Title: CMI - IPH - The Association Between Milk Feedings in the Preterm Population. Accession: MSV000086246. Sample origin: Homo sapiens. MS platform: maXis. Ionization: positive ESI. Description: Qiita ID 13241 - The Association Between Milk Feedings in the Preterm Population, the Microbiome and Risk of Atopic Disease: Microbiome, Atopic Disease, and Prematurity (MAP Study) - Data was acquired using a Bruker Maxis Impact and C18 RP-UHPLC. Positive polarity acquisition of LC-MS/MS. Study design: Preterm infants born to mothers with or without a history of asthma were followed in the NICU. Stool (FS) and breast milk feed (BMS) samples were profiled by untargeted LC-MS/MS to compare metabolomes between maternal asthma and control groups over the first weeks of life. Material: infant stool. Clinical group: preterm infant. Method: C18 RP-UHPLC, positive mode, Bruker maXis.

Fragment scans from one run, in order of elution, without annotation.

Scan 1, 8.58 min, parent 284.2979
ABUNDANT: 284.2979
LESS ABUNDANT: 116.1071
LOW ABUNDANCE: 81.0714 95.0869 97.0667 100.0757 153.1280 210.8874 228.8987 233.8994

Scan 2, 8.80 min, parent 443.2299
ABUNDANT: 441.3765
LOW ABUNDANCE: 95.0861 121.0636 121.1030 123.0437 123.0815 123.1185 133.1031 135.1180 137.0580 149.0982 149.1349 173.1319 177.1669 181.0856 187.1502 189.1658 191.1798 233.1927 235.1733 237.1120 287.2391 423.3635

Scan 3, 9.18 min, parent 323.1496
ABUNDANT: 323.1486
LESS ABUNDANT: 71.0871 85.1031 86.0974 109.1045 139.0759 191.0717 193.0837 209.0821 235.1323 251.1282 256.2652 261.1187 284.2961 321.1303 321.1658

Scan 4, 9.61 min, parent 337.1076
ABUNDANT: 95.0876 97.0660 109.1021 123.0425 123.0817 209.0803 335.1876 335.2210 337.1048
LESS ABUNDANT: 107.0849 121.1019 128.1074 135.1183 142.1244 165.0925 169.0867 193.0882 195.0971 207.1045 223.0949 256.2648 277.1843 279.1584 284.2937 321.3157 335.1519

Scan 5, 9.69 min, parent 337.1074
ABUNDANT: 81.0725 88.0765 97.0659 109.1032 121.1019 123.0413 123.0819 124.0853 135.1180 147.1166 163.0717 193.0837 207.1083 209.0787 277.1418 284.2968 335.1491 335.1841 335.2190
LESS ABUNDANT: 60.0460 191.0709

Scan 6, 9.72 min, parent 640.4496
ABUNDANT: 640.4489
LOW ABUNDANCE: 115.1132 121.0627 123.0429 137.0590 165.0547 173.1535 179.0684 179.1062 181.0841 193.0850 195.1007 197.0793 209.0786 211.0948 223.0988 237.1113 251.1301 253.1054 253.1396 255.1229 265.1071 267.1209 283.1144 293.1351 293.1722 295.1167 309.1283 327.1429 329.1599 337.1661 339.1447 351.1848 353.1595 365.1375 381.1946

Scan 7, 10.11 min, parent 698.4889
ABUNDANT: 698.4899
LOW ABUNDANCE: 123.0423 123.0815 125.0201 137.0589 139.0737 163.0741 173.1555 179.0703 179.1058 181.0839 184.0736 193.0857 195.0987 197.0796 209.0796 211.0958 221.1155 223.0953 237.1112 237.1483 251.1288 253.1055 255.1218 267.1218 279.1219 283.1168 295.1525 323.1484 329.1597 337.1617 355.1755 369.1878 381.1890 385.1854 397.1838

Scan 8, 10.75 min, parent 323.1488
ABUNDANT: 323.1493
LESS ABUNDANT: 123.0819 193.0840 251.1277 263.1615 265.1075 321.1301 321.1694
LOW ABUNDANCE: 105.0725 109.0652 121.0623 123.0416 183.0649 191.0716 209.0804 215.8910 233.9009 235.1323 237.1102 256.2631 267.1185 321.2040

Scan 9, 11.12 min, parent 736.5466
ABUNDANT: 74.0980
LESS ABUNDANT: 123.0426 137.0585 179.0679 181.0850 183.0647 195.0974 197.0796 207.0987 209.0812 237.1102 253.1061 255.1220 271.1180 311.1501 325.1609 329.1610 341.1616 369.1940 381.1885 385.1803 387.1978
LOW ABUNDANCE: 75.1017 153.0540 163.0751 191.1075 193.0834 209.1136 221.1159 223.0951 283.1155 295.1603 307.1502 383.1775 443.2278 734.3798

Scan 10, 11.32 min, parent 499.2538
ABUNDANT: 123.0420 181.0841
LESS ABUNDANT: 121.0639 137.0575 138.0646 163.0714 165.0561 177.0888 179.0704 179.1046 193.0846 195.0985 197.0787 205.0844 209.0806 211.0941 221.1187 223.0956 235.1310 237.1101 238.1118 251.1267 253.1057 253.1391 255.1203 267.1200 269.1381 281.1370 293.1729 295.1526 309.1682 311.1487 367.1723 497.2385 497.2674 499.2560

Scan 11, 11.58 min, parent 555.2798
ABUNDANT: 123.0422
LESS ABUNDANT: 121.0623 137.0583 138.0662 164.0796 165.0519 177.0885 179.0689 179.1038 181.0845 191.0699 193.0844 195.1005 197.0788 207.0990 209.0802 211.0945 221.1130 223.0959 235.1295 237.1090 237.1472 251.1293 253.1080 253.1430 255.1193 267.1214 283.1173 293.1367 295.1543 309.1297 309.1693 311.1469 313.1606 425.2201 553.2882

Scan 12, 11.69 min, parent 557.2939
ABUNDANT: 123.0421 181.0850
LESS ABUNDANT: 137.0578 164.0800 165.0535 179.0694 183.0643 193.0848 195.1005 197.0788 209.0784 211.0962 221.1153 223.0938 235.1313 237.1107 239.1252 251.1249 253.1078 253.1388 255.1218 267.1233 269.1386 279.1235 281.1365 283.1168 295.1533 307.1530 311.1439 313.1619 325.1602 369.1904 427.2312 555.2812 555.3126 557.2955

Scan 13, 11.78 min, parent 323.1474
ABUNDANT: 323.1450
LESS ABUNDANT: 123.0425 191.0667 193.0843 251.1260 263.1629
LOW ABUNDANCE: 121.0638 179.0687 181.0801 197.0802 209.0773 265.1036 267.1201 321.1319 321.1680 321.2121 321.2432

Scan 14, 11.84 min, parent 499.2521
ABUNDANT: 123.0416
LESS ABUNDANT: 74.0988 121.0632 137.0581 163.0724 177.0895 181.0844 183.0626 193.0851 195.0987 197.0797 209.0804 221.1149 223.0934 235.1315 237.1125 239.1246 251.0889 251.1271 253.1030 255.1205 281.1409 295.1531 309.1678 367.1708 369.1866 497.2744 499.2587
LOW ABUNDANCE: 179.1050 205.0836 267.1209 269.1334 279.1229 293.1374 311.1489 325.1650

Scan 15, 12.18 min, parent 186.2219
ABUNDANT: 116.9722
LESS ABUNDANT: 98.9612 118.9676 126.9676 148.9609 150.9575
LOW ABUNDANCE: 59.9335 84.9452 100.9552 114.9556 116.9512 117.9775 119.9676 120.9442 127.9757 128.9642 130.9497 134.9649 149.9625 151.9564 158.9584
